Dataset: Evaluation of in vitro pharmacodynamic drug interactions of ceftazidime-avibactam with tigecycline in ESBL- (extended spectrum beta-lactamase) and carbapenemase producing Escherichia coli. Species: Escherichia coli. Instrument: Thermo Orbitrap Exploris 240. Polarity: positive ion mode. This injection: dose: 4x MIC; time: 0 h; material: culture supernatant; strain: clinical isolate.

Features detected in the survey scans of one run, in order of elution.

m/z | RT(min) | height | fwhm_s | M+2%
332.1813 | 7.44 | 6.9e5 | 9 | -
201.1232 | 7.45 | 7.1e6 | 7 | -
90.0548 | 7.45 | 3.1e6 | 21 | -
581.3284 | 7.45 | 2.8e6 | 4 | -
452.1902 | 7.45 | 2.2e6 | 6 | -
376.1267 | 7.45 | 1.5e6 | 4 | -
143.0813 | 7.45 | 1.4e6 | 7 | -
356.2177 | 7.45 | 1.1e6 | 6 | -
241.1156 | 7.45 | 1.0e6 | 6 | -
271.1529 | 7.45 | 8.3e5 | 5 | -
396.1641 | 7.45 | 7.2e5 | 4 | -
425.1793 | 7.45 | 6.7e5 | 4 | -
400.2075 | 7.47 | 4.3e6 | 7 | -
74.0599 | 7.47 | 2.2e6 | 6 | -
221.1376 | 7.47 | 1.2e6 | 6 | -
219.1268 | 7.47 | 1.2e6 | 6 | -
351.0772 | 7.47 | 7.3e5 | 5 | -
650.2899 | 7.47 | 6.9e5 | 6 | -
513.1718 | 7.48 | 6.4e6 | 4 | -
183.1126 | 7.48 | 4.5e6 | 6 | -
219.1371 | 7.48 | 2.9e6 | 5 | -
366.0824 | 7.48 | 2.6e6 | 4 | -
346.1969 | 7.48 | 2.6e6 | 6 | -
433.2190 | 7.48 | 2.1e6 | 6 | -
265.0349 | 7.48 | 2.0e6 | 4 | -
219.1411 | 7.48 | 1.3e6 | 5 | -
219.1281 | 7.48 | 1.1e6 | 6 | -
373.2807 | 7.48 | 8.4e5 | 24 | -
275.1387 | 7.48 | 6.8e5 | 6 | -
345.1442 | 7.50 | 6.9e6 | 10 | -
188.1011 | 7.50 | 3.0e6 | 8 | -
521.1170 | 7.50 | 2.0e6 | 4 | -
123.0439 | 7.50 | 2.0e6 | 12 | -
553.1252 | 7.50 | 2.0e6 | 4 | -
119.0490 | 7.50 | 1.0e6 | 12 | -
384.1527 | 7.50 | 8.4e5 | 5 | -
183.0844 | 7.51 | 6.9e6 | 11 | -
136.0755 | 7.51 | 6.5e6 | 11 | -
171.0746 | 7.51 | 7.2e5 | 12 | -
514.0748 | 7.51 | 7.0e5 | 4 | -
323.0572 | 7.53 | 5.3e6 | 6 | 7
259.0923 | 7.53 | 3.0e6 | 5 | -
333.0844 | 7.53 | 2.5e6 | 5 | 9
440.1660 | 7.53 | 2.1e6 | 5 | -
284.1005 | 7.53 | 2.0e6 | 5 | -
147.0439 | 7.53 | 2.0e6 | 11 | -
555.1329 | 7.53 | 1.8e6 | 5 | -
517.1771 | 7.53 | 1.1e6 | 5 | -
210.0638 | 7.53 | 1.0e6 | 4 | -
421.1562 | 7.53 | 7.6e5 | 6 | -
371.0405 | 7.53 | 7.4e5 | 6 | -
335.0039 | 7.54 | 5.0e6 | 7 | 14
382.1373 | 7.54 | 4.9e6 | 5 | 8
62.0599 | 7.54 | 1.1e6 | 9 | -
458.1086 | 7.54 | 1.1e6 | 6 | 15
593.0885 | 7.54 | 8.7e5 | 5 | -
246.1447 | 7.54 | 7.4e5 | 6 | -
322.0562 | 7.54 | 6.0e5 | 5 | -
104.0705 | 7.56 | 4.3e6 | 21 | -
372.9598 | 7.56 | 1.6e6 | 6 | 22
86.0599 | 7.56 | 1.0e6 | 4 | -
420.0931 | 7.56 | 9.5e5 | 6 | -
122.9244 | 7.58 | 1.3e6 | 6 | -
87.0439 | 7.58 | 1.2e6 | 6 | -
277.1180 | 7.59 | 8.1e5 | 5 | -
425.9154 | 7.59 | 7.0e5 | 6 | -
379.0070 | 7.59 | 6.5e5 | 6 | -
247.1287 | 7.61 | 3.9e6 | 4 | -
120.0806 | 7.61 | 2.7e6 | 8 | -
570.3238 | 7.61 | 2.0e6 | 6 | -
407.2650 | 7.62 | 7.0e6 | 5 | 2
281.1008 | 7.62 | 3.3e6 | 5 | -
270.1559 | 7.62 | 3.0e6 | 5 | -
337.0560 | 7.62 | 2.5e6 | 4 | -
299.1001 | 7.62 | 2.4e6 | 4 | -
292.1168 | 7.62 | 2.3e6 | 4 | -
239.1541 | 7.62 | 1.5e6 | 4 | -
400.2008 | 7.62 | 1.4e6 | 4 | -
445.2208 | 7.62 | 1.3e6 | 5 | -
473.2269 | 7.62 | 1.0e6 | 5 | -
146.0810 | 7.62 | 8.6e5 | 5 | -
329.0298 | 7.62 | 8.0e5 | 7 | -
439.2427 | 7.62 | 7.3e5 | 6 | -
90.0548 | 7.64 | 2.7e6 | 11 | -
265.0349 | 7.64 | 1.5e6 | 6 | -
164.0916 | 7.64 | 1.3e6 | 4 | -
254.1609 | 7.64 | 8.4e5 | 4 | -
242.1497 | 7.65 | 7.0e6 | 5 | -
244.2130 | 7.65 | 7.6e5 | 5 | -
338.1708 | 7.65 | 6.2e5 | 6 | -
433.2192 | 7.67 | 7.9e5 | 6 | -
233.1494 | 7.68 | 5.8e6 | 7 | -
404.1693 | 7.68 | 1.4e6 | 7 | -
411.2366 | 7.68 | 1.2e6 | 4 | -
313.1634 | 7.68 | 8.9e5 | 5 | -
327.0173 | 7.68 | 8.8e5 | 5 | -
72.0807 | 7.70 | 7.6e6 | 22 | -
275.2075 | 7.70 | 6.4e6 | 19 | -
289.0617 | 7.70 | 5.7e6 | 4 | -
509.2116 | 7.70 | 2.3e6 | 4 | -
